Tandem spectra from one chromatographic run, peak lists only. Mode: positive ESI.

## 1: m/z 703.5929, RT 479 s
```text
59.063 194
184.073 87
184.090 19
263.236 22
408.316 14
701.328 12
703.583 999
```

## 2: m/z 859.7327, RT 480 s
```text
184.074 193
801.681 999
859.730 166
```

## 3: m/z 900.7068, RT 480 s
```text
184.075 104
842.658 999
```

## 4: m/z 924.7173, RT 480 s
```text
184.074 71
842.672 40
864.571 54
866.660 999
```

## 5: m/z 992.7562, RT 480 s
```text
264.262 43
265.266 22
566.810 32
630.605 22
631.614 58
632.627 174
633.636 40
648.621 18
649.633 152
650.641 357
666.636 18
667.653 23
668.650 493
668.704 23
811.686 30
811.723 15
812.656 36
812.690 147
826.650 21
830.686 51
830.734 54
957.732 41
957.753 17
974.741 612
975.722 78
975.761 88
989.479 17
992.747 999
```

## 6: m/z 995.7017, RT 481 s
```text
184.073 130
801.679 999
995.710 405
```

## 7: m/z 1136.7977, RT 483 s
```text
264.268 52
614.620 59
632.631 553
650.641 109
794.681 37
812.690 15
956.734 105
974.738 72
1118.787 627
1136.796 999
```

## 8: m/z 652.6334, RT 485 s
```text
59.063 143
95.092 12
123.117 13
135.120 21
137.135 21
263.247 14
264.253 14
264.275 28
265.255 10
282.283 20
341.301 22
353.272 28
355.280 219
379.281 158
379.331 12
381.301 287
407.314 91
409.325 24
519.439 20
547.449 28
547.470 185
547.493 28
575.496 131
575.540 28
576.550 36
617.534 72
635.581 30
652.625 999
```

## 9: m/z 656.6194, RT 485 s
```text
59.064 23
227.151 13
252.269 10
264.269 21
280.257 7
282.276 66
300.292 23
309.043 73
316.283 15
325.027 20
327.041 16
327.054 38
338.349 32
385.266 13
549.289 10
579.316 52
591.374 149
602.587 16
609.352 16
620.577 16
620.595 46
621.417 22
621.437 16
621.551 11
638.606 349
639.428 44
656.612 999
```

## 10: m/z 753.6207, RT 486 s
```text
59.062 538
339.221 132
362.276 102
362.295 68
392.306 53
559.521 381
633.479 444
633.510 45
693.485 999
693.513 353
735.524 145
736.613 437
```

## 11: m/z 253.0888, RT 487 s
```text
59.063 390
88.938 30
114.952 25
116.969 699
134.980 51
152.988 24
195.037 999
253.091 122
```

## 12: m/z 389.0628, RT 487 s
```text
116.969 318
134.978 70
152.992 21
195.036 999
329.012 28
371.056 197
389.065 85
```

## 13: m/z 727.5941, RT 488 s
```text
59.063 271
60.070 14
195.031 39
253.091 59
453.351 20
644.537 47
727.599 999
```

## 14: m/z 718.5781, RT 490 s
```text
59.063 999
59.076 179
603.519 571
```

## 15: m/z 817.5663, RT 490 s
```text
125.000 29
184.074 999
185.077 289
186.079 97
799.692 54
815.074 27
```

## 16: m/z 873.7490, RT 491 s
```text
184.074 176
815.694 999
873.749 121
```

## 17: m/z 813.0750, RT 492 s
```text
184.072 173
184.083 22
200.120 28
264.267 170
264.281 32
282.277 66
341.299 72
614.598 251
614.620 24
627.530 376
632.629 682
650.615 25
650.640 171
671.622 76
794.676 999
```

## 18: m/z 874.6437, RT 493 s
```text
184.074 198
185.076 24
689.640 45
815.697 118
816.700 999
874.648 22
```

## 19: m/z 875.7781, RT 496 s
```text
184.074 140
185.077 33
690.645 184
816.698 121
817.702 999
837.679 29
```

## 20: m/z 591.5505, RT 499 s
```text
59.063 999
60.067 203
250.257 38
445.360 34
533.347 392
533.374 71
589.638 97
```

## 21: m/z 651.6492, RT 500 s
```text
59.063 110
195.037 11
309.327 7
310.307 10
327.341 10
593.589 18
616.535 9
633.621 23
633.659 19
649.565 14
651.644 999
```

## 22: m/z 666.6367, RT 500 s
```text
59.064 15
252.269 11
264.267 48
266.284 9
282.280 57
290.255 12
300.290 24
318.296 20
341.298 24
342.307 50
343.308 20
343.322 19
363.290 18
364.290 42
365.296 23
407.322 27
408.389 10
547.470 13
551.486 11
608.592 14
612.606 14
630.522 10
630.611 64
631.550 155
648.621 376
649.569 100
664.463 8
666.635 999
```

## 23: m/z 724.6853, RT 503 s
```text
59.063 124
96.090 13
119.084 18
133.104 11
195.036 95
196.043 9
231.127 10
266.289 11
269.227 9
361.270 125
364.265 102
451.345 34
530.478 52
552.327 30
583.504 52
609.521 29
615.566 24
627.531 32
722.366 35
724.688 999
```

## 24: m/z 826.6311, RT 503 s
```text
109.102 11
135.118 12
149.134 15
197.080 203
201.168 13
213.167 9
237.115 12
263.123 17
313.179 11
337.287 11
341.284 13
405.349 16
411.251 14
599.402 11
627.531 39
632.612 33
659.470 9
685.486 9
685.595 12
768.560 16
791.574 18
791.605 47
808.639 10
809.606 446
809.663 11
809.674 13
826.633 999
```

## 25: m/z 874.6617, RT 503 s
```text
184.073 55
689.641 999
798.690 30
815.701 43
816.677 39
816.704 90
874.652 733
```

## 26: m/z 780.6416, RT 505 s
```text
59.063 41
180.066 5
184.073 25
223.052 6
480.370 9
493.354 9
518.398 25
630.532 5
631.519 8
631.562 8
639.590 5
654.521 5
722.582 109
745.604 16
780.634 999
```

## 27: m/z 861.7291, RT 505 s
```text
184.073 161
195.035 5
619.525 7
656.617 19
662.598 13
664.630 7
664.653 17
676.614 15
682.642 7
682.676 35
780.614 5
780.627 8
803.661 11
844.679 8
844.706 8
844.730 48
851.671 25
852.723 29
861.725 999
```

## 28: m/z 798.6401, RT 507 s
```text
81.069 22
95.085 9
123.119 15
149.136 44
175.147 30
177.168 18
183.066 201
191.172 19
203.182 38
217.019 40
217.184 40
219.097 7
223.096 13
229.195 14
231.100 7
264.276 7
359.218 34
381.348 9
385.247 26
525.391 10
551.495 21
599.540 11
603.551 11
604.528 44
781.598 75
781.636 13
798.632 999
```

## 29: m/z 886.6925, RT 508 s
```text
59.063 46
116.964 11
184.073 36
195.035 82
253.089 383
555.419 9
687.633 16
691.611 10
692.569 10
692.602 21
692.629 28
692.669 91
701.622 16
769.477 11
794.628 50
799.542 22
826.505 17
826.555 67
826.676 65
828.633 82
828.679 38
839.709 23
850.664 23
869.356 72
869.406 37
869.727 18
886.684 999
```

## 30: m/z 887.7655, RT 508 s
```text
59.063 36
184.075 148
253.090 76
258.097 46
270.096 41
693.626 75
768.593 22
829.714 999
870.659 123
887.759 143
```

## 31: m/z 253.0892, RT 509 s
```text
59.063 378
88.938 27
114.954 40
116.969 778
134.979 69
152.988 34
195.037 999
253.090 129
```

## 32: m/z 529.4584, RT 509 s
```text
147.046 164
165.054 447
203.107 146
203.122 25
217.021 111
221.116 528
221.145 13
259.168 450
277.181 89
277.198 15
335.129 179
335.212 122
473.383 58
529.457 999
```

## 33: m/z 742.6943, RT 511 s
```text
59.064 23
184.069 27
264.275 32
468.369 65
579.528 24
601.507 98
601.534 74
627.530 999
660.522 77
707.501 53
725.603 40
742.691 132
```

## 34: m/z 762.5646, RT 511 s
```text
140.075 58
184.075 999
196.038 34
253.198 39
311.229 43
417.291 150
417.303 589
489.305 487
577.511 412
620.528 305
621.477 549
621.500 92
623.495 336
702.562 519
```

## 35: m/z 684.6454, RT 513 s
```text
264.269 31
282.279 42
300.291 26
368.409 18
425.334 10
618.624 14
630.623 22
648.633 125
666.636 497
684.647 999
```

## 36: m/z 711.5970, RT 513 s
```text
59.067 41
197.078 43
645.605 78
651.474 78
667.557 40
667.594 40
693.545 121
711.598 999
```

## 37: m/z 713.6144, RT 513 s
```text
59.064 254
598.482 22
655.594 45
695.634 47
696.596 35
696.622 12
713.614 999
```

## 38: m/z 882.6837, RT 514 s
```text
59.063 76
646.633 31
688.583 21
688.607 31
688.624 47
778.597 11
823.632 34
824.613 132
847.692 47
879.909 36
882.696 999
```

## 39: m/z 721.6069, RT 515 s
```text
59.063 188
264.273 5
375.290 34
376.288 20
582.485 10
582.512 6
604.598 7
606.535 7
630.630 5
721.603 999
```

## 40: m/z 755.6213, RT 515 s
```text
59.065 122
321.215 37
482.388 106
670.605 999
671.613 53
673.602 169
691.366 72
693.587 178
693.620 36
697.580 136
755.629 212
```

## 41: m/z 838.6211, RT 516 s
```text
59.069 18
217.017 80
640.647 29
644.595 850
652.536 29
653.534 346
653.589 58
655.606 58
658.637 227
675.604 104
697.635 60
756.538 63
761.491 276
779.578 80
779.612 127
779.643 48
780.597 24
820.686 278
838.619 999
```

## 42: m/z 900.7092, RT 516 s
```text
59.062 44
195.036 235
253.089 999
706.681 215
842.661 51
900.712 143
```

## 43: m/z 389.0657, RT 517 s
```text
116.969 329
134.977 47
152.986 23
195.036 999
329.009 21
371.055 196
389.065 73
```

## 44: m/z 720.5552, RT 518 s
```text
57.071 8
184.075 89
369.363 63
375.292 337
381.332 43
579.541 106
579.559 26
581.474 53
605.555 405
720.548 999
```

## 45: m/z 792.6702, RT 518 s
```text
144.102 38
184.073 999
262.252 52
491.367 76
493.381 130
493.400 81
519.401 153
521.437 42
577.520 165
603.518 90
603.553 45
607.545 34
607.570 39
651.527 381
732.639 49
734.567 37
774.678 159
792.670 736
```

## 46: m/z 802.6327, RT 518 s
```text
59.063 196
121.109 14
184.071 105
191.179 44
215.116 19
217.195 38
231.215 29
241.197 30
271.128 42
395.366 26
567.417 31
661.632 99
687.625 76
720.513 17
802.634 999
```

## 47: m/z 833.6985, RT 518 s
```text
59.063 42
184.070 90
195.027 60
630.632 36
670.611 37
671.547 37
671.618 341
759.570 39
771.553 26
773.593 146
774.490 40
801.554 67
833.687 999
```

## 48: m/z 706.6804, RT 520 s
```text
59.064 321
262.253 27
280.267 7
407.316 56
409.331 46
601.520 49
612.605 10
630.612 119
648.624 23
689.572 10
704.405 19
706.677 999
```

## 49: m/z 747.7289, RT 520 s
```text
59.063 173
250.256 27
262.253 272
280.268 42
432.353 94
433.354 168
450.349 88
451.364 132
608.511 21
612.609 75
630.613 999
630.678 27
648.627 269
657.582 22
669.564 22
687.501 23
687.573 60
747.729 213
```

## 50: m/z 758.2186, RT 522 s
```text
73.050 7
147.066 15
149.046 11
207.031 9
221.085 27
225.049 6
266.998 19
281.051 114
295.102 10
299.064 35
326.969 32
341.017 59
355.072 55
359.021 12
359.036 8
400.986 6
415.037 72
429.089 70
489.058 12
503.104 119
755.774 8
758.221 999
```

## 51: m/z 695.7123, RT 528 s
```text
59.063 636
60.068 37
397.331 69
398.327 47
398.350 27
421.327 79
422.337 115
575.502 30
576.509 166
580.536 999
619.627 127
637.637 28
677.663 29
```

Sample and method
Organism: Mus musculus
This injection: material: Kidney; genotype: db/m control; health: control; method: positive ion mode
Dataset: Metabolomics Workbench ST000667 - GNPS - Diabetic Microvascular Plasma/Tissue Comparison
